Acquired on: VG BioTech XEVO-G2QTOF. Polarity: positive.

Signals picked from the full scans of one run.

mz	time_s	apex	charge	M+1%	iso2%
118.946	17	1.5e2	-	-	-
147.927	17	1.2e2	-	-	-
160.968	17	1.7e2	-	-	-
158.000	17	1.6e2	-	-	-
186.983	17	1.2e2	-	-	-
154.991	17	1.4e2	-	-	-
136.953	18	1.2e2	-	-	-
139.964	18	2.8e2	-	-	-
258.889	19	1.1e2	-	-	-
187.959	19	1.6e2	-	-	-
171.992	19	1.5e2	-	-	-
241.886	21	1.3e2	-	-	-
156.968	21	1.5e2	-	-	-
163.939	22	3.2e2	-	-	-
184.986	22	2.8e2	-	-	-
113.961	22	2.5e2	-	-	-
142.961	22	1.8e2	-	-	-
169.980	22	1.5e2	-	-	-
171.996	23	2.0e2	-	-	-
96.960	23	1.8e2	-	-	-
159.967	23	2.9e2	-	-	-
186.977	23	1.4e2	-	-	-
118.939	24	1.5e2	-	-	-
117.933	24	1.8e2	-	-	-
128.972	24	1.4e2	-	-	-
145.953	24	1.2e2	-	-	-
118.943	25	2.5e2	-	-	-
117.935	25	1.2e2	-	-	-
182.961	26	1.6e2	-	-	-
153.131	26	1.2e2	-	-	-
145.957	26	1.2e2	-	-	-
142.962	27	2.3e2	-	-	-
184.987	27	1.4e2	-	-	-
184.985	27	2.7e2	-	-	-
171.992	27	2.3e2	-	-	-
147.930	28	1.8e2	-	-	-
156.964	28	1.7e2	-	-	-
145.924	30	1.5e2	-	-	-
158.002	30	1.4e2	-	-	-
128.970	30	1.4e2	-	-	-
